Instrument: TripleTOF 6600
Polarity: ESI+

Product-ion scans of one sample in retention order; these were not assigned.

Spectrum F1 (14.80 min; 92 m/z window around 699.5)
**major, over 15%** 679.4572 / 680.4596
**minor, up to 15%** 566.7423 / 551.6953 / 680.5224 / 681.4610 / 628.7398 / 556.7487 / 690.1526 / 609.7056 / 643.6008 / 626.6480 / 604.6731 / 586.6667 / 583.6699 / 535.7214 / 650.6192 / 643.6757 / 480.7457 / 664.8873 / 534.7662 / 693.4331 / 612.6760 / 611.7889 / 608.7359 / 590.4315 / 580.6696

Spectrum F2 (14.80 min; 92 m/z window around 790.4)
**major, over 15%** 689.5997 / 651.6980 / 517.7395 / 710.6539 / 715.6081 / 750.6384 / 622.8616 / 546.6989 / 444.8186 / 355.0654 / 730.6365 / 550.7651 / 690.7047 / 688.6457 / 660.9947 / 747.8745 / 655.8488 / 681.5137 / 578.7425 / 604.8924 / 686.5992 / 589.7322 / 666.6339 / 649.7077 / 642.0270 / 578.7087 / 569.6279 / 767.4984 / 562.7041 / 486.8790 / 630.6945 / 534.6980 / 690.4464 / 502.7703 / 664.6395 / 486.6962

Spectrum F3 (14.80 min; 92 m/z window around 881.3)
**major, over 15%** 636.7358 / 628.6429 / 793.8367 / 763.6082 / 620.7855 / 704.7473 / 691.5840 / 778.5662 / 797.6320 / 727.9116 / 474.8346 / 716.8221 / 678.6754 / 851.8033 / 668.0244 / 754.5961 / 854.5660 / 747.6921 / 732.6080 / 727.5762 / 716.6722 / 709.7576 / 800.0374 / 548.6906 / 692.6115 / 688.6614 / 755.8766 / 742.6910 / 633.5911 / 618.9219 / 921.9954 / 787.6445 / 581.7499 / 649.6826 / 713.7422 / 544.7256

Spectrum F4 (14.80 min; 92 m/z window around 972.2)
**major, over 15%** 883.5039 / 731.5486 / 870.4781 / 730.6688 / 805.6830 / 907.4537 / 833.5620 / 777.6906 / 764.6123 / 737.6400 / 727.6540 / 653.7153 / 881.5639 / 867.5429 / 843.4550 / 226.9483 / 759.7155 / 895.7708 / 696.5833 / 876.5943 / 849.5832 / 922.8543 / 796.5839 / 778.4976 / 771.4838 / 858.4666 / 753.6523 / 576.7627 / 709.7501 / 858.5653 / 853.5076 / 832.4919 / 831.5257 / 711.7438 / 814.5017 / 704.6317

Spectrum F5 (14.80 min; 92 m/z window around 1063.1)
**major, over 15%** 866.5950 / 969.3482 / 845.5457 / 855.5242 / 942.4484 / 786.5593 / 878.5101 / 893.7943 / 859.4173 / 844.5449 / 808.4768 / 797.5447 / 643.5474 / 721.6969 / 706.6611 / 864.6108 / 983.5535 / 853.5051 / 834.4592 / 816.6494 / 804.5065 / 866.5050 / 841.5443 / 949.5469 / 821.5269 / 893.5046 / 887.4614 / 751.5853 / 859.4969 / 850.5352 / 735.5398 / 719.5356 / 814.9097 / 807.6265 / 781.5559 / 758.6166

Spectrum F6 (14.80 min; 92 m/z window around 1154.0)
**major, over 15%** 1007.4223 / 889.5126 / 871.4521 / 865.4078 / 818.5435 / 779.5523 / 870.5797 / 1005.6408 / 957.3829 / 955.4980 / 948.3529 / 921.5761 / 908.5413 / 909.5914 / 853.5564 / 216.9215 / 724.6227 / 915.3557 / 858.4830 / 851.4834 / 966.4082 / 932.4635 / 897.5560 / 1012.4426 / 812.5229 / 288.9281 / 772.6720 / 764.5657 / 754.4101 / 991.4020 / 954.4065 / 950.5187 / 939.3420 / 891.6567 / 871.5143 / 826.5961

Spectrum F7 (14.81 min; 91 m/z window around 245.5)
**major, over 15%** 271.9535 / 269.9551 / 223.0600 / 279.1553 / 149.0201 / 217.1031 / 182.9587 / 223.9849 / 205.0810 / 281.0487 / 273.9503 / 239.0854 / 214.9128 / 207.0289
**minor, up to 15%** 273.1646 / 227.1972 / 238.9131 / 240.9104 / 208.0321 / 281.2469 / 181.0228 / 269.2071 / 271.1857 / 213.1807 / 251.1950 / 267.0572 / 215.1237 / 235.1658 / 221.1476 / 137.9603 / 224.0632 / 267.1678 / 249.1794 / 243.1228 / 281.1704 / 226.0939

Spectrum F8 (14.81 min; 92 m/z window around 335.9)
**major, over 15%** 281.0465 / 297.0791 / 301.1377 / 319.2223 / 337.2305 / 321.2369 / 282.0470 / 329.2482 / 299.0646 / 355.2425 / 335.2148 / 298.0781 / 283.0458 / 369.2382 / 297.2386 / 351.2092 / 356.2863
**minor, up to 15%** 333.1974 / 371.1000 / 309.1994 / 355.0651 / 279.2274 / 313.8993 / 360.8842 / 374.2951 / 320.2267 / 361.2386 / 343.2262 / 358.8877 / 293.2071 / 302.1422 / 295.2213 / 325.1960 / 371.2366 / 339.2449 / 308.0879

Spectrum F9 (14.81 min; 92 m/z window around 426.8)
**major, over 15%** 392.3121 / 454.4059 / 395.3596 / 401.2293 / 393.3039 / 419.2429 / 385.2295 / 403.2312 / 387.2506 / 436.3381 / 396.3611 / 432.8777 / 399.2078 / 425.2090 / 429.0959 / 341.0145 / 255.1884 / 282.9031 / 421.3246 / 420.2433 / 445.1138 / 425.1862 / 455.4093 / 433.2146 / 467.2428 / 402.2301 / 208.9501 / 384.2129 / 431.0955 / 428.8827 / 410.3188 / 383.2275 / 400.7957 / 394.3014 / 429.3818 / 402.8614

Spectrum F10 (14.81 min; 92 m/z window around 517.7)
**major, over 15%** 281.0511 / 288.9146 / 491.2476 / 350.8893 / 463.1994 / 508.3832 / 470.7764 / 429.0796 / 446.7924 / 479.3968 / 415.0415 / 503.1020 / 482.6661 / 500.7797 / 418.8698 / 483.2116 / 445.7467 / 559.2786 / 509.2318 / 463.8137 / 458.7188 / 489.2642 / 483.3346 / 478.7851 / 487.1273 / 420.8072 / 413.3174 / 355.0677 / 282.8986 / 453.8870 / 375.8628 / 536.1770 / 530.8895 / 433.7219 / 521.7844 / 505.1289

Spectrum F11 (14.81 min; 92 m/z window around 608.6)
**major, over 15%** 355.0699 / 603.3232 / 616.1377 / 619.3054 / 548.7092 / 577.3451 / 587.6639 / 557.6422 / 544.6664 / 527.7457 / 526.7518 / 608.2611 / 502.6994 / 617.1151 / 288.9209 / 607.2606 / 647.3538 / 575.2728 / 481.7372 / 617.3564 / 593.3738 / 488.8010 / 652.3180 / 462.7202 / 532.1458 / 526.8170 / 582.7393 / 356.0685 / 416.7800 / 498.7700 / 609.3741 / 608.0644 / 595.2743 / 586.6570 / 471.0939 / 560.0692

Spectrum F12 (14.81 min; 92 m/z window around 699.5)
**major, over 15%** 679.4580 / 680.4586
**minor, up to 15%** 695.4374 / 288.9200 / 693.4299 / 650.6088 / 653.6949 / 681.4319 / 548.8210 / 594.6522 / 570.6612 / 525.7505 / 646.9119 / 632.0555 / 606.7733 / 595.7905 / 681.4703 / 350.8953 / 646.6279 / 639.5052 / 611.7759 / 226.9516 / 594.7474 / 589.8674 / 464.7849 / 460.8120 / 643.7189 / 634.7109 / 550.6617 / 696.6585 / 603.7639 / 690.1765 / 519.6227

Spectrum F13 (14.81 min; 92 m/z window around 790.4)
**major, over 15%** 750.5681 / 700.6198 / 603.7916 / 226.9487 / 632.7612 / 522.7793 / 646.6492 / 567.7211 / 729.5364 / 725.6951 / 637.6616 / 595.6475 / 727.5458 / 697.7302 / 694.5795 / 687.7280 / 682.6880 / 674.8289 / 662.7711 / 639.6562 / 612.7103 / 757.1808 / 573.0052 / 711.0383 / 702.6559 / 698.6709 / 695.6710 / 678.5377 / 752.5410 / 410.8862 / 486.8683 / 610.7842 / 683.7783 / 672.6381 / 672.7255 / 760.5718

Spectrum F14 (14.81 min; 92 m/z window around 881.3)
**major, over 15%** 772.9362 / 735.5804 / 741.5769 / 796.6281 / 808.5803 / 644.7039 / 805.0668 / 676.5476 / 921.9788 / 606.7042 / 486.8592 / 716.6346 / 683.6369 / 779.6168 / 775.9650 / 764.9411 / 226.9530 / 582.7585 / 727.6034 / 784.5856 / 738.6364 / 642.6797 / 610.7460 / 752.6142 / 730.7424 / 707.5468 / 288.9231 / 618.6447 / 603.6345 / 582.6805 / 757.6908 / 550.8380 / 745.6089 / 546.8307 / 739.8143 / 725.5817

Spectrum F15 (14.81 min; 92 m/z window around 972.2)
**major, over 15%** 833.4701 / 288.9210 / 895.4122 / 776.4208 / 713.6526 / 868.4072 / 820.6703 / 798.5213 / 786.5706 / 764.4965 / 844.7645 / 822.6107 / 626.7529 / 787.5052 / 608.7087 / 866.4106 / 830.5325 / 718.6638 / 897.4767 / 636.6141 / 818.7283 / 798.9976 / 677.7543 / 577.7163 / 685.6340 / 905.5707 / 646.6869 / 865.6026 / 836.9030 / 791.4433 / 784.6072 / 756.5279 / 734.9026 / 716.6023 / 712.4922 / 711.6850

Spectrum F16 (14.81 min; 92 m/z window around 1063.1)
**major, over 15%** 830.6637 / 857.5889 / 768.4989 / 226.9523 / 842.5434 / 910.5031 / 904.5124 / 794.7002 / 784.4952 / 991.4694 / 777.6227 / 773.4692 / 902.5916 / 861.5025 / 968.8462 / 960.6663 / 733.6011 / 955.5344 / 927.6310 / 702.6448 / 782.5493 / 887.6923 / 869.5886 / 783.6025 / 757.6157 / 930.4112 / 895.5719 / 858.6503 / 855.5458 / 850.4767 / 838.6131 / 821.5010 / 780.6041 / 780.6552 / 770.5797 / 1099.5123

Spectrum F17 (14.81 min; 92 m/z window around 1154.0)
**major, over 15%** 895.7758 / 870.4830 / 892.3764 / 854.4969 / 997.6722 / 855.5543 / 832.6202 / 823.5877 / 863.5936 / 989.6638 / 844.6155 / 831.5729 / 911.3762 / 692.6960 / 887.5228 / 727.5712 / 829.5614 / 753.6240 / 1013.2951 / 992.6195 / 952.3782 / 791.4939 / 926.3560 / 898.6450 / 865.4495 / 843.4711 / 566.7394 / 1081.6661 / 714.7692 / 1009.4106 / 1008.3535 / 1006.6684 / 1002.2575 / 992.2877 / 955.4705 / 945.4453

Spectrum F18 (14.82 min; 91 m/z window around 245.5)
**major, over 15%** 269.9550 / 271.9533 / 223.0605 / 279.1548 / 182.9579 / 223.9861 / 217.1022 / 149.0210 / 281.0471 / 205.0827 / 273.9498 / 214.9136 / 207.0283 / 239.0855 / 227.1960 / 281.2443
**minor, up to 15%** 213.1810 / 208.0296 / 238.9109 / 181.0230 / 240.9138 / 273.1646 / 224.0627 / 271.1847 / 241.2121 / 215.1231 / 190.9375 / 281.1669 / 291.1864 / 243.1263 / 267.0592 / 267.1695 / 137.9601 / 269.2075 / 225.1833 / 224.9870

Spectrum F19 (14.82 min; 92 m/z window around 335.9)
**major, over 15%** 281.0479 / 297.0803 / 301.1368 / 319.2198 / 337.2321 / 321.2369 / 282.0498 / 299.0656 / 329.2480 / 298.0772 / 335.2166 / 337.0690 / 297.2373 / 356.2891
**minor, up to 15%** 283.0450 / 369.2379 / 355.2430 / 351.2091 / 313.9033 / 355.0643 / 361.2364 / 309.2006 / 371.0978 / 279.2312 / 343.2269 / 295.2216 / 353.2212 / 302.1412 / 360.8837 / 333.2018 / 293.2099 / 327.2143 / 311.2143 / 338.2357 / 358.8884 / 320.2238

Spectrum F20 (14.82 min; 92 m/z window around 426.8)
**major, over 15%** 401.2292 / 395.3545 / 392.3080 / 419.2408 / 393.3015 / 421.3226 / 399.3420 / 454.4069 / 445.1176 / 385.2297 / 432.8818 / 393.2499 / 387.2545 / 430.8837 / 410.3226 / 457.3099 / 433.2126 / 422.3296 / 436.3436 / 399.1952 / 214.9147 / 383.2172 / 425.2097 / 403.2319 / 394.3185 / 466.3098 / 288.9199 / 255.1973 / 467.0959 / 341.0150 / 129.0506 / 429.0860 / 447.1156 / 391.2794 / 418.8471 / 208.9489

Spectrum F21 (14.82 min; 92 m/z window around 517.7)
**major, over 15%** 288.9171 / 281.0533 / 487.2237 / 543.1213 / 513.7771 / 483.2247 / 497.0902 / 483.3159 / 500.6913 / 505.3150 / 539.3082 / 519.1340 / 436.7476 / 486.3523 / 418.8689 / 350.8877 / 455.8344 / 524.2010 / 462.7894 / 499.2781 / 372.8737 / 495.1641 / 451.0641 / 524.3005 / 415.7341 / 480.8692 / 472.8347 / 220.9304 / 493.7525 / 341.0207 / 362.8859 / 423.0594 / 359.8212 / 485.3033 / 457.7187 / 457.1154

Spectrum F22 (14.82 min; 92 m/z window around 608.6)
**major, over 15%** 647.3375 / 355.0644 / 516.7535 / 540.7988 / 579.1733 / 404.8492 / 639.1462 / 568.7370 / 547.7157 / 603.3165 / 567.3401 / 597.2876 / 595.2573 / 582.7550 / 477.7671 / 637.4022 / 565.2391 / 458.7679 / 501.8037 / 551.8074 / 214.9207 / 542.5991 / 530.7017 / 356.0698 / 631.6928 / 616.1256 / 610.2913 / 608.2559 / 603.2872 / 484.7032 / 590.7254 / 579.3113 / 545.7211 / 543.7774 / 523.9197 / 522.7481

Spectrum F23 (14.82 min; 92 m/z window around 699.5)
**major, over 15%** 679.4512 / 680.4600
**minor, up to 15%** 693.4547 / 555.7244 / 593.6440 / 581.6808 / 681.4557 / 560.6514 / 604.0641 / 571.6680 / 650.9006 / 642.5684 / 517.0792 / 629.6050 / 607.6470 / 598.7258 / 586.7723 / 585.6325 / 723.4771 / 708.6584 / 550.8554 / 681.4848 / 534.6853 / 350.8954 / 649.6812 / 638.6390 / 628.6556 / 715.1916 / 278.8886 / 613.5082 / 610.6921 / 691.4047 / 288.9190 / 596.6710 / 464.7234 / 679.4214

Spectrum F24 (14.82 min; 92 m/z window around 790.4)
**major, over 15%** 652.7651 / 582.7652 / 648.6641 / 620.6581 / 604.5574 / 694.6757 / 561.7487 / 700.6630 / 660.5775 / 723.7010 / 684.8913 / 540.7505 / 608.6485 / 716.0106 / 567.6390 / 685.7332 / 669.5782 / 538.6675 / 288.9186 / 644.6598 / 627.8478 / 606.6556 / 592.6282 / 591.6542 / 574.7203 / 716.5612 / 686.5995 / 532.6729 / 641.6083 / 598.8572 / 673.6800 / 572.6404 / 558.5728 / 714.6358 / 710.5907 / 703.5588

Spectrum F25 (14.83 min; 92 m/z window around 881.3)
**major, over 15%** 775.7263 / 718.4816 / 685.6369 / 688.7639 / 678.5831 / 742.5296 / 679.6451 / 678.7672 / 832.5227 / 651.5493 / 822.7495 / 615.6780 / 771.5347 / 765.7335 / 754.5552 / 725.6200 / 814.6345 / 708.6397 / 544.7587 / 538.8273 / 856.6287 / 644.5903 / 634.7161 / 633.6428 / 625.7856 / 794.6090 / 790.4498 / 676.7162 / 666.5944 / 764.6400 / 570.7936 / 628.7056 / 288.9187 / 652.7400 / 641.7250 / 840.4801

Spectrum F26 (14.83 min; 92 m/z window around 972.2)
**major, over 15%** 602.7111 / 778.6855 / 767.6544 / 664.6168 / 288.9197 / 839.6433 / 723.5336 / 852.5253 / 831.3440 / 800.6159 / 799.7300 / 792.4747 / 500.8390 / 761.6352 / 750.5812 / 696.7195 / 771.6461 / 226.9584 / 827.5643 / 799.5493 / 789.7748 / 766.6529 / 866.6274 / 635.6735 / 861.5950 / 853.4892 / 621.6767 / 807.6289 / 795.5178 / 754.5359 / 746.8175 / 730.7063 / 725.5676 / 720.6575 / 703.6454 / 825.5831

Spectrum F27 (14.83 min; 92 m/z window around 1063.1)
**major, over 15%** 622.7234 / 821.4622 / 766.4966 / 839.5904 / 805.6167 / 876.4555 / 876.5511 / 865.3856 / 951.5024 / 918.6680 / 715.5522 / 898.4887 / 695.7446 / 841.6028 / 638.6953 / 777.5579 / 770.5522 / 768.9313 / 755.5508 / 831.6700 / 797.4936 / 796.6332 / 911.4227 / 695.7227 / 872.4438 / 824.4644 / 815.0153 / 773.6292 / 742.5767 / 851.5833 / 702.7284 / 698.6207 / 921.7012 / 906.4266 / 858.3912 / 842.6594

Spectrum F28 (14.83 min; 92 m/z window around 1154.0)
**major, over 15%** 942.4965 / 1017.5407 / 796.5104 / 822.5051 / 949.4133 / 822.7394 / 819.5059 / 989.3898 / 932.8693 / 879.6378 / 862.7641 / 792.6229 / 960.4877 / 732.8765 / 922.5968 / 726.6547 / 1044.6018 / 902.4881 / 884.4806 / 766.5823 / 1077.3907 / 752.6594 / 958.3745 / 730.6978 / 908.5842 / 786.6008 / 772.6647 / 216.9189 / 866.4798 / 856.5743 / 158.9609 / 760.5407 / 1002.4793 / 955.3228 / 950.5799 / 934.4890

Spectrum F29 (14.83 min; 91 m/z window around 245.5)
**major, over 15%** 269.9551 / 271.9536 / 223.0619 / 182.9592 / 279.1552 / 223.9846 / 217.1055 / 281.0482 / 149.0207 / 273.9533 / 207.0286 / 205.0852 / 227.1960 / 214.9156
**minor, up to 15%** 208.0329 / 239.0860 / 181.0218 / 273.1649 / 281.2937 / 281.2412 / 240.9114 / 271.1871 / 213.1823 / 137.9601 / 238.9136 / 241.2135 / 215.1222 / 282.0493 / 281.1688 / 279.2262 / 251.1960 / 235.1653 / 253.2143 / 267.1697 / 291.1900 / 249.1794

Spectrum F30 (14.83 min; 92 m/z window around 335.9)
**major, over 15%** 281.0482 / 297.0800 / 319.2219 / 301.1385 / 337.2311 / 337.0714 / 282.0488 / 321.2357 / 329.2484 / 299.0698 / 298.0792 / 335.2143 / 283.0457
**minor, up to 15%** 297.2383 / 333.2011 / 356.2886 / 369.2331 / 355.2415 / 351.2121 / 360.8826 / 279.2296 / 313.9023 / 327.2252 / 320.2233 / 309.2006 / 355.0666 / 371.3177 / 295.2255 / 374.2955 / 338.2336 / 371.0973 / 338.0724 / 345.2437 / 272.8756 / 353.2255 / 302.1404
